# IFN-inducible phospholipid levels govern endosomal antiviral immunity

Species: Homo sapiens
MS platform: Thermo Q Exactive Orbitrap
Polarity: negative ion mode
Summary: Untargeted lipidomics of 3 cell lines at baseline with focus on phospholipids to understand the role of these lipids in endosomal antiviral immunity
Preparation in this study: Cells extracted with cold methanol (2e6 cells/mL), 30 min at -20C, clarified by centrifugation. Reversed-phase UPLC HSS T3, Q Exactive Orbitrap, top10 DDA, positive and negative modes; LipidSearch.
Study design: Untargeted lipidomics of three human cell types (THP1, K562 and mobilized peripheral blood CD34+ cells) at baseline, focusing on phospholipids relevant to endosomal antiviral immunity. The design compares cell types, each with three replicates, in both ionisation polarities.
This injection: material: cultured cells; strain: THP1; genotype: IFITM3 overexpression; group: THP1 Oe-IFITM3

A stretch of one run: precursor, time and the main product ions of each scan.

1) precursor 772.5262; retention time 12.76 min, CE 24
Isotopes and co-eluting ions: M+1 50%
92.076 8
168.042 8
253.219 8
279.234 100
280.237 11
283.244 31
284.247 9
327.234 71
328.237 18
329.251 9
462.300 27
712.535 19
713.560 29
772.526 13

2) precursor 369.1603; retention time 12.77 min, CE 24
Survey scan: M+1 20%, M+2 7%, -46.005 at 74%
60.981 39
84.109 41
92.072 100
92.077 96
108.084 43

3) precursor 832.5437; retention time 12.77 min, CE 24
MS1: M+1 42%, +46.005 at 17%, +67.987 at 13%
59.012 13
61.987 57
92.074 8
127.000 100
129.975 21
279.235 21
280.237 23
281.246 15
282.252 15
301.218 6
303.233 15
687.543 7
688.539 8
770.558 8

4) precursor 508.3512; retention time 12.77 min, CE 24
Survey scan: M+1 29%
59.013 100
61.987 55
92.073 29
127.114 6
141.177 6

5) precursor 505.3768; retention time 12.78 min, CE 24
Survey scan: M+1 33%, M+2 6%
57.922 1
59.013 100
60.016 2
73.983 1
163.854 1
167.006 1
204.107 1
214.033 1
334.757 1
445.353 7
446.357 4
459.328 4

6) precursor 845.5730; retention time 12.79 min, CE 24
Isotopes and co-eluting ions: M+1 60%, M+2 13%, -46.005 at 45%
59.013 12
61.987 100
83.024 6
92.076 6
112.985 59
141.016 15
143.991 6
279.234 27
280.237 24
281.249 22
282.252 15
321.245 7
687.545 8
769.559 9

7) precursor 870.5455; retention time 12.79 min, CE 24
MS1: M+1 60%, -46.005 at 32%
61.987 76
72.931 3
83.024 4
92.076 6
112.985 100
127.001 6
281.249 9
301.218 5
302.220 5
321.244 6
849.093 4

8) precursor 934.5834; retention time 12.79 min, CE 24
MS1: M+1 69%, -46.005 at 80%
92.071 26
92.077 47
127.000 100
134.945 11
153.867 12
278.985 12
386.460 14
414.874 12
559.284 13
741.605 17
742.612 21
879.954 13
891.654 13

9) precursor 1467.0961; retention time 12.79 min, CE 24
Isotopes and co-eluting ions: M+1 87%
255.234 10
281.251 18
301.218 34
303.234 46
329.249 11
687.547 100
688.552 45
689.548 15
734.509 9
735.519 12
764.526 26
765.519 6
871.684 7
1203.293 7

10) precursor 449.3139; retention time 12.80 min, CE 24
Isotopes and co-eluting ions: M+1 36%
70.055 36
92.073 100
115.010 43
141.914 39
186.983 44
269.036 48
325.893 42
333.775 49

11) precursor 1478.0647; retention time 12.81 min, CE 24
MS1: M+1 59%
253.218 7
257.228 7
283.244 20
301.219 47
327.234 66
328.234 8
418.272 4
436.283 21
687.547 100
716.521 10
720.493 15
746.515 51
747.519 19
838.195 4

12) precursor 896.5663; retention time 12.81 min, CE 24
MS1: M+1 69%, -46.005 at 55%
64.034 6
92.077 21
112.985 100
126.892 6
127.001 12
129.945 6
154.910 6
192.196 6
203.138 6
205.102 6
301.219 10
571.276 7
590.639 7

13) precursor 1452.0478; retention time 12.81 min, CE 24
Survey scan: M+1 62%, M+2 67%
283.245 10
301.218 42
327.234 25
328.236 8
418.275 5
436.284 14
687.547 100
688.551 45
689.545 11
720.499 20
721.497 6
746.511 23
747.523 17
748.521 10

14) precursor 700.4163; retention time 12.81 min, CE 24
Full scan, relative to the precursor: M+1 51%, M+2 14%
53.067 5
61.987 100
92.072 23
106.953 5
109.060 5
192.934 6
255.234 8
277.218 6
278.221 15
364.161 6
447.312 6

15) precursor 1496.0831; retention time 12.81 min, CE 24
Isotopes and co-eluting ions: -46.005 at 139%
227.202 27
253.217 57
255.235 57
256.236 17
281.250 60
301.218 48
303.233 100
687.547 94
688.552 61
689.552 43
690.515 34
716.523 38
764.527 77
765.530 32

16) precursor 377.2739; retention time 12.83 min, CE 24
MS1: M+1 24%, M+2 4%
61.987 69
99.031 73
308.176 100
349.166 82
354.082 79

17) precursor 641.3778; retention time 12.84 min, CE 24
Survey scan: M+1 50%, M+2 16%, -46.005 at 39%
79.065 15
92.074 100
186.209 20
243.239 18
328.956 19
463.275 81
464.278 39
505.323 62
518.481 21
595.369 53

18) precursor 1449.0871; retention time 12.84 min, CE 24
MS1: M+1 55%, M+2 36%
109.946 8
136.926 9
253.218 19
283.244 34
296.303 8
301.217 19
327.233 98
328.235 13
367.650 11
436.284 19
489.550 9
687.547 97
746.518 100
747.513 27

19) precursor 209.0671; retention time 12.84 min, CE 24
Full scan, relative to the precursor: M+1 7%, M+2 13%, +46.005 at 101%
54.065 10
76.969 29
112.975 10
117.946 12
119.962 15
161.934 10
164.895 16
191.056 23
209.067 100

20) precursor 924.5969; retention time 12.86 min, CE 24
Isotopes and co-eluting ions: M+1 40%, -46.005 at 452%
72.065 13
92.073 17
140.979 12
141.016 100
177.968 18
293.258 14
323.684 14
328.252 16
331.370 15
435.220 15
490.582 17
545.166 14
555.386 15
706.001 16

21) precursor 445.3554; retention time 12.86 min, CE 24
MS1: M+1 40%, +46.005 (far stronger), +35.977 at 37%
143.135 19
169.134 19
322.060 21
400.732 19
445.355 100

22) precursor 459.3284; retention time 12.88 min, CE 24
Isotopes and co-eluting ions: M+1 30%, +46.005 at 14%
51.037 5
57.024 4
128.930 4
354.132 5
434.363 5
459.328 100

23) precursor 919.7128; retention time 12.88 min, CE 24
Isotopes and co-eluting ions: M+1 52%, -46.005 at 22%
92.076 93
112.985 92
127.001 79
138.842 42
148.868 36
217.001 54
221.058 38
243.246 35
470.895 37
553.957 39
715.525 42
741.609 100
742.612 87

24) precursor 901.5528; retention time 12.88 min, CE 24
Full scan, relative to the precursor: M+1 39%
64.023 24
116.928 81
141.017 47
142.974 62
143.991 100
152.995 23
279.235 35
397.153 31
501.728 30
624.485 36
696.459 30
742.536 33
798.456 33
810.157 31

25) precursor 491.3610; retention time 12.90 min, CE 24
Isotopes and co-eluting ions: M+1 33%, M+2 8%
50.983 65
52.033 67
61.987 100
70.960 65
70.978 74
89.023 91
109.021 74
232.941 87
260.224 75
269.876 79

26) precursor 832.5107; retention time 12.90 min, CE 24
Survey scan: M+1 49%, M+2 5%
61.987 26
127.000 59
257.230 16
279.233 67
280.236 69
281.245 53
282.252 43
283.264 54
301.218 100
302.222 17
764.533 28
765.528 14
770.559 24
771.561 16

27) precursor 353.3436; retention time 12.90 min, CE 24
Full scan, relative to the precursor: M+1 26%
92.074 9
320.825 4
353.343 100

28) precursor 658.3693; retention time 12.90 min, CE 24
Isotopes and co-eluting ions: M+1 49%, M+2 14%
51.080 7
61.987 100
70.060 6
253.218 35
281.251 12

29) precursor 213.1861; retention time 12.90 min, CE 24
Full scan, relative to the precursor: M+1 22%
59.012 10
61.987 12
92.073 21
168.989 12
180.033 18
180.859 11
197.991 8
211.171 7
213.186 100

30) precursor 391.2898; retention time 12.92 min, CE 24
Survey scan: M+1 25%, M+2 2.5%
59.013 100
89.987 1
92.076 4
199.978 1
271.101 1

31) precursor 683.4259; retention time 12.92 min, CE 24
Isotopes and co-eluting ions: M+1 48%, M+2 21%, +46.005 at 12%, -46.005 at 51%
92.076 35
124.854 8
279.234 100
505.325 70
506.322 23
637.415 13
638.418 9

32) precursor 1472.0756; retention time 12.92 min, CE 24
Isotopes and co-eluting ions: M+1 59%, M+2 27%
253.218 71
255.234 24
279.233 100
280.238 9
281.249 50
283.266 11
301.218 31
302.221 8
478.299 8
688.494 9
714.510 48
740.525 34
765.525 8
772.373 7

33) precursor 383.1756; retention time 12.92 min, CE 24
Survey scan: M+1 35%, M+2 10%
59.013 100
61.987 8
92.076 15
163.132 7
290.993 7
323.152 31
324.157 10

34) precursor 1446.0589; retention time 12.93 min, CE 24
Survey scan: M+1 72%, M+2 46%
253.218 100
254.223 9
255.234 29
279.234 80
280.238 14
281.248 30
343.843 9
413.668 8
618.780 9
688.492 35
714.509 45
715.508 16
741.529 13
1087.503 13

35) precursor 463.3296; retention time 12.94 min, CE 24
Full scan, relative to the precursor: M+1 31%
59.012 100
61.987 31
92.073 20
237.042 7
389.017 8

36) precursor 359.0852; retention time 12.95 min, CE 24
92.076 100
226.986 85
255.777 47
269.035 96
316.754 41
348.689 45

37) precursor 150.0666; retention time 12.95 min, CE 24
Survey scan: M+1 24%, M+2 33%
59.040 20
60.030 20
65.013 55
65.997 68
92.024 28
118.899 100
133.076 50
136.016 40
150.067 40

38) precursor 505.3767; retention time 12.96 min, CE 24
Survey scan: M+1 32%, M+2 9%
59.013 100
60.016 1
92.073 4
92.078 1
316.322 1
445.355 7
446.357 2
459.329 5
460.330 2

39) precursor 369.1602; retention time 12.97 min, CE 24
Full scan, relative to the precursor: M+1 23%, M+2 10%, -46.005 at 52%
54.514 21
61.987 60
62.250 25
66.227 22
71.261 20
73.441 21
92.075 100
173.507 25
183.113 25
190.400 25
191.689 28

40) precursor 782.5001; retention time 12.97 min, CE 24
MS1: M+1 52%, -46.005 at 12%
61.987 100
75.895 5
106.041 6
253.218 29
254.222 9
255.233 22
279.235 43
280.237 8
281.250 10
454.095 6
714.505 19

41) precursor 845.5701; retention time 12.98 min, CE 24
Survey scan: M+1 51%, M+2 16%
59.012 6
61.987 100
83.024 7
112.985 22
279.234 34
280.237 26
281.249 20
282.252 13
283.264 8
301.218 14
305.250 4
764.525 5
769.563 7
770.564 7

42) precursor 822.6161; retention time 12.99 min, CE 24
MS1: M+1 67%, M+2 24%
61.987 100
63.991 1
92.073 2
279.234 15
280.237 5
281.249 10
282.254 2
301.218 3
479.302 1
516.252 1
629.522 2
722.520 2
740.524 3
764.526 2

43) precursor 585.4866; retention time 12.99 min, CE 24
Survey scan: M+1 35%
61.987 100
92.075 4
192.158 1
314.147 1
395.295 1
400.034 1
408.709 1
444.016 1

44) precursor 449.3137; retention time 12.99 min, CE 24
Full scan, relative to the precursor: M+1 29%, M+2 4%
61.987 54
92.072 100
92.077 64
113.068 43
269.035 61
270.034 54
321.267 41
412.346 37

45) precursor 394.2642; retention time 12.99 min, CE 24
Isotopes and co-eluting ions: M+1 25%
59.013 100
60.016 8
61.987 100
159.157 7
311.170 21
325.185 29
326.187 11

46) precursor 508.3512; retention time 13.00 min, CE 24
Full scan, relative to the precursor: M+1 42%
58.089 4
59.013 95
60.016 6
61.987 100
446.357 7
447.354 7
460.329 6
476.160 6
477.161 8

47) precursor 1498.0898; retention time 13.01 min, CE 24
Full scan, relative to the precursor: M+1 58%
253.217 18
255.233 9
279.234 100
280.237 9
281.250 40
283.265 13
301.218 27
302.221 9
478.296 6
714.509 19
740.528 37
741.536 10
764.528 12
765.530 13

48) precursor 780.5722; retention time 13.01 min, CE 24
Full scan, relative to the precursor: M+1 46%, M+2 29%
61.987 100
92.074 7
241.217 11
253.218 22
254.221 20
255.233 19
256.238 13
269.248 6
271.229 5
277.218 7
281.250 5
329.249 10
718.531 7
720.547 4

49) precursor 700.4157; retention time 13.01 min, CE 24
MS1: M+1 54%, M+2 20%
61.987 100
74.028 3
78.957 4
158.005 3
191.218 3
197.969 4
255.233 4
277.219 10
278.221 12
279.225 4
373.761 4
506.315 4
655.335 5

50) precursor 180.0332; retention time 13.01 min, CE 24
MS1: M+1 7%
59.013 39
61.987 8
71.012 5
79.956 62
80.968 3
83.024 4
90.927 3
92.928 5
94.925 3
116.071 58
117.075 3
172.902 4
178.098 6
180.033 100

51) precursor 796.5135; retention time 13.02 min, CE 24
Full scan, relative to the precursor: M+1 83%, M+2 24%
61.987 100
83.024 6
92.076 8
253.217 32
255.233 35
256.237 8
279.234 65
280.238 21
281.248 18
282.252 9
301.218 9
303.233 8
561.377 6
714.505 18

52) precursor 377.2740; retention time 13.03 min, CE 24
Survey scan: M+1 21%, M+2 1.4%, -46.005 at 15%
60.934 31
61.987 34
63.895 29
67.980 37
92.074 100
132.834 39
358.823 34

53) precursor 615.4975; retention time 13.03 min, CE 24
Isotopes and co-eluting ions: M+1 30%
61.987 100
63.002 2
228.050 2
283.265 13

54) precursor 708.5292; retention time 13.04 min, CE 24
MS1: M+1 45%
52.894 3
61.987 100
92.075 5
303.235 16
465.049 4
577.125 4
609.507 5
628.271 5

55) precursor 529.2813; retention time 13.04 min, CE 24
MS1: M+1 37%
61.987 19
63.029 17
116.928 21
169.068 20
193.786 18
286.966 23
508.028 20
529.282 100

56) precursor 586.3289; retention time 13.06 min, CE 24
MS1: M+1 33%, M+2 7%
61.987 100
118.005 4
135.987 4
255.233 7
274.273 3
376.204 4

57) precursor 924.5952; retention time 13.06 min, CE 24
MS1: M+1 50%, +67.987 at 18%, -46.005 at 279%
112.985 24
135.108 6
141.016 100
162.094 9
174.954 11
204.233 7
222.054 8
261.706 8
520.362 8

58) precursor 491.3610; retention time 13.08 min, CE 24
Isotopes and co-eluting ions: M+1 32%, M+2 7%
92.073 100
111.032 52
152.828 59
201.231 57
226.104 61
351.809 77
460.700 61

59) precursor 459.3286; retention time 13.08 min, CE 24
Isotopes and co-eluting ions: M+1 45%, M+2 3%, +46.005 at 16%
51.037 4
254.253 3
459.328 100

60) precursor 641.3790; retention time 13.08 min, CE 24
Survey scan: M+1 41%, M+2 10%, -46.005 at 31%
51.047 23
61.987 24
92.075 42
264.916 25
339.329 25
351.723 24
463.276 86
464.276 37
505.323 100
583.046 29
595.370 45
619.860 27

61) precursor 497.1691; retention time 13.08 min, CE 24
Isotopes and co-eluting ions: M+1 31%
92.075 19
100.855 15
171.982 32
223.740 20
229.131 21
497.168 100

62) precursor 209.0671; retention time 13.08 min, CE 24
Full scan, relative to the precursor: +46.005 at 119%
59.012 15
76.969 37
107.925 12
119.961 24
181.859 14
191.056 37
207.012 34
209.066 100

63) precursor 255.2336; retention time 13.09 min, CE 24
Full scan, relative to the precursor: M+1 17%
253.217 2
255.233 100

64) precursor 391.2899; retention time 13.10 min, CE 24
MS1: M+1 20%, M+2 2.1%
55.958 1
59.013 100
60.016 3
61.987 1
74.895 1
92.071 2
92.076 3
225.142 1
329.993 1
331.270 3

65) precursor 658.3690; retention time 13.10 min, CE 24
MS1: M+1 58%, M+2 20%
61.987 100
71.097 7
92.073 10
143.099 7
253.218 31
301.763 9
349.891 7
414.987 7
458.952 8
475.064 9

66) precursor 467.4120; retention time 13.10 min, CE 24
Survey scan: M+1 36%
61.987 41
65.092 15
74.066 17
79.942 14
83.049 100
92.074 39
108.862 14
131.116 18
202.832 21
237.003 17
307.699 20
316.083 17

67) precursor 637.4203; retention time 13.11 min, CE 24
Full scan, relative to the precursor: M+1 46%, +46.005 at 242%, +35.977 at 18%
59.080 22
61.987 39
355.711 24
505.322 100
506.321 46
607.529 31

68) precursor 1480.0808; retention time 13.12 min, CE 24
196.039 8
253.218 8
279.233 10
303.234 100
329.249 67
330.253 6
418.274 8
436.283 24
687.546 21
688.552 6
714.509 7
722.514 39
723.516 12
748.533 47

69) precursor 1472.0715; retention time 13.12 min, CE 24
196.038 12
253.218 27
255.234 22
279.233 100
281.249 53
303.234 74
305.250 20
329.251 46
714.506 35
715.516 13
722.523 15
740.524 39
741.524 12
748.528 33

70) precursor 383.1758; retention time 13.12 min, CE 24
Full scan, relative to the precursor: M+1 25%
59.013 100
61.987 11
76.887 7
92.077 13
98.066 6
176.965 7
186.961 6
323.154 27
324.156 11

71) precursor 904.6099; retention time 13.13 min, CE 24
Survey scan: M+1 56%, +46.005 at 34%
73.006 28
92.071 40
92.076 84
112.985 43
119.946 44
121.028 100
146.966 69
256.039 34
256.742 37
279.235 76
281.249 40
493.786 39
505.273 38
723.258 42

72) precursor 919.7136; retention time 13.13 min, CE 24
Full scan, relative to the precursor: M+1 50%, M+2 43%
70.912 22
115.919 44
122.985 24
127.000 74
158.975 38
265.098 25
319.266 29
608.503 28
741.606 100
742.610 45
824.185 31

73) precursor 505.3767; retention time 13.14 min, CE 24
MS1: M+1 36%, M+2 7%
59.013 100
60.016 1
92.909 1
297.969 2
346.100 2
445.356 9
446.359 4
459.327 7
460.332 3

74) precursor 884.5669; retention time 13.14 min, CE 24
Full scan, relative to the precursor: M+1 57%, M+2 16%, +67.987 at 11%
61.987 11
92.073 5
92.078 4
112.985 4
127.000 100
128.004 3
241.012 4
303.234 5
393.386 3
412.755 4
582.846 4

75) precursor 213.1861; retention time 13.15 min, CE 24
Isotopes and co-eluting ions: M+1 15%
59.013 12
61.987 16
67.099 7
69.077 8
92.076 36
124.958 10
132.048 17
179.027 8
179.049 7
179.859 11
180.033 28
180.858 17
197.992 19
213.186 100

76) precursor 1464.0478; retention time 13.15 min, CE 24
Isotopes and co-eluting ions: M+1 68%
253.218 22
255.233 16
277.217 17
279.235 81
281.250 51
303.234 100
304.238 15
305.249 14
329.250 47
436.285 15
714.512 15
722.514 32
740.523 53
748.529 37

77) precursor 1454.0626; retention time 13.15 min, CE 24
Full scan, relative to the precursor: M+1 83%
151.930 5
277.218 5
303.234 100
304.236 9
326.226 6
329.250 31
330.253 7
436.282 20
722.518 42
723.514 11
740.546 6
748.528 22
749.530 15
1255.635 6

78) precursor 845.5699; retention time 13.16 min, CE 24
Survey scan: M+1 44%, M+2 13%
59.012 6
61.987 100
83.024 6
112.985 20
127.000 5
277.218 5
279.234 24
280.237 18
281.249 17
282.252 9
305.250 9
306.253 7
769.563 9
770.563 7

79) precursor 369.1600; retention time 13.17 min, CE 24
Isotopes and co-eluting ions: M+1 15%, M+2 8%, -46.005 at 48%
50.052 43
61.987 100
69.913 51
86.112 46
92.075 59
170.010 51
185.925 52
281.857 46

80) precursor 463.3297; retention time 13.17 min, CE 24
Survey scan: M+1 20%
59.013 100
61.987 27
64.042 5
68.044 6
78.964 5
92.076 18
367.111 7

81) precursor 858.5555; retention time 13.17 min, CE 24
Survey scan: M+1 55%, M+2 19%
61.987 9
92.076 28
98.992 5
112.985 23
116.927 6
127.000 100
224.902 5
283.266 13
303.233 7
305.247 8
306.252 12
321.317 6
327.234 19
329.249 17

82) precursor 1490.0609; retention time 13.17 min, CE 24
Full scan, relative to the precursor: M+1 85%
279.234 67
281.249 37
283.266 18
303.234 75
304.237 23
305.249 28
329.250 100
330.254 19
436.283 23
722.508 28
723.517 18
740.523 45
748.533 67
749.528 23

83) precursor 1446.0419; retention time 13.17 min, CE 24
253.219 8
255.233 5
279.233 15
281.251 9
303.234 100
304.237 11
418.271 7
436.286 11
688.489 5
714.509 6
722.515 50
723.517 13
740.520 6
1342.417 5

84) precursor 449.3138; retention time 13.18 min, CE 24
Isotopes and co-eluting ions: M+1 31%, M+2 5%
61.997 29
85.343 36
92.073 100
106.582 37
133.745 38
165.354 30

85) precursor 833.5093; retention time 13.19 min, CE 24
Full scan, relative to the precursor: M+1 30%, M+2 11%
61.987 96
92.072 20
112.984 17
127.000 23
281.249 24
301.218 16
303.233 20
305.249 16
329.250 100
330.253 40
436.285 17
748.526 18
749.530 28
833.499 15

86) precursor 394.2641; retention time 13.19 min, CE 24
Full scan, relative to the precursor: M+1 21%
59.013 100
60.016 9
61.987 27
92.073 9
97.104 8
105.085 8
258.789 9
279.707 9
288.876 9
311.169 19
325.185 25

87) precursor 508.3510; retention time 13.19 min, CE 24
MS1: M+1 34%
59.013 100
61.987 80
77.887 8
92.076 34
110.933 7
276.021 8
321.371 9

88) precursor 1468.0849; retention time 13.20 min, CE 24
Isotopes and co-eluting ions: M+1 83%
259.242 8
301.218 8
303.234 100
304.237 19
305.248 9
329.248 32
418.276 10
436.285 21
722.515 46
723.510 12
748.535 26
749.535 10
906.945 7
993.176 8

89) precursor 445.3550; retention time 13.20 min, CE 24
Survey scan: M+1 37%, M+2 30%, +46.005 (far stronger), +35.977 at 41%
61.987 50
81.923 35
315.684 42
386.753 40
425.179 42
442.460 46
445.351 100

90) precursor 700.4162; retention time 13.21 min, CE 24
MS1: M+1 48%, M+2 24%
61.941 4
61.987 100
88.889 5
92.075 18
142.187 6
233.827 5
255.234 6
277.218 10
429.179 6
507.328 6
631.297 6

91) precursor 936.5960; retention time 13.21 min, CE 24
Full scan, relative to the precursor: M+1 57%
92.074 50
127.001 100
404.679 19
670.166 28
743.616 27
775.955 24
